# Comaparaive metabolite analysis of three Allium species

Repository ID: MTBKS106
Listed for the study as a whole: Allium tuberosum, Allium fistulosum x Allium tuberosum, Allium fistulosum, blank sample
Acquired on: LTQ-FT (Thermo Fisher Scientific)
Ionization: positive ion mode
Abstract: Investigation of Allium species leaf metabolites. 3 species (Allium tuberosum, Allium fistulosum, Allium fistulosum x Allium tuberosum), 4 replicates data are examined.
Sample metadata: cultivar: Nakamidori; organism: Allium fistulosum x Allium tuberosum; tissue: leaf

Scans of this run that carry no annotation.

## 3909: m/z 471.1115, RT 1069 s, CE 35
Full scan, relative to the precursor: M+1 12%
large (>50%): 381.097. medium (10-50%): 251.086, 252.167, 341.056, 341.927, 380.041. small (<10%): 177.117, 306.144, 307.109, 340.238.

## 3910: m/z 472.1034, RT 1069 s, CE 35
large (>50%): 253.079, 343.000, 382.059. medium (10-50%): 251.079, 342.365, 380.087, 381.260. small (<10%): 252.097, 306.087, 341.056.

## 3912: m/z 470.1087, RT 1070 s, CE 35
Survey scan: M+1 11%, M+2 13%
large (>50%): 251.154, 340.890, 380.065. medium (10-50%): 305.952. small (<10%): 177.142, 211.055, 283.131, 339.160, 395.068, 412.074.

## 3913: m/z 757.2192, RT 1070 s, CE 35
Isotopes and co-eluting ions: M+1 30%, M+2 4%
large (>50%): 287.070, 449.044, 610.891. medium (10-50%): 594.912. small (<10%): 328.990, 397.062, 431.143, 432.990.

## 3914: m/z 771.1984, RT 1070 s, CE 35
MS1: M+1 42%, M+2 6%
large (>50%): 463.150. medium (10-50%): 287.084, 624.880. small (<10%): 328.877, 433.000, 607.053, 609.138, 739.620, 752.654, 760.537.

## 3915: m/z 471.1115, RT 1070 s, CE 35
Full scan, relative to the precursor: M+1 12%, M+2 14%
large (>50%): 381.026. medium (10-50%): 251.086, 252.165, 341.005, 341.923, 380.053. small (<10%): 177.041, 306.076, 306.994, 340.309.

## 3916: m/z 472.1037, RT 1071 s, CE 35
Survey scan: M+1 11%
large (>50%): 253.037, 342.935, 382.075. medium (10-50%): 251.071, 252.193, 340.990, 341.978, 380.027, 381.162. small (<10%): 177.130.

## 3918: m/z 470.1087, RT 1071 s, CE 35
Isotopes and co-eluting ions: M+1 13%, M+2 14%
large (>50%): 251.066, 340.902, 380.069. medium (10-50%): 305.975. small (<10%): 177.014, 211.095, 283.107, 339.074, 395.071, 451.960.

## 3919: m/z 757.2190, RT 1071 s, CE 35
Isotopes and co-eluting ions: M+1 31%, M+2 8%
large (>50%): 287.068, 449.031, 610.891. medium (10-50%): 594.999. small (<10%): 329.008, 353.074, 397.185, 415.010, 431.187, 433.058.

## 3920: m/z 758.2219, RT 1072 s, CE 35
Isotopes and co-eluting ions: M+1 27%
large (>50%): 448.988, 450.132, 612.099. medium (10-50%): 287.097, 288.139, 595.035, 595.973, 611.169. small (<10%): 281.031, 578.273.

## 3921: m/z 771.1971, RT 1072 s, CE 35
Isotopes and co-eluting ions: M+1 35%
large (>50%): 463.162. medium (10-50%): 287.114, 624.752. small (<10%): 432.959, 608.751, 660.759, 682.788, 740.275, 744.756, 753.200.

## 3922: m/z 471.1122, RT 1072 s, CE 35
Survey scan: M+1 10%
large (>50%): 381.093. medium (10-50%): 251.076, 252.093, 341.009, 342.021, 380.079. small (<10%): 177.093, 306.132, 307.149, 340.285.
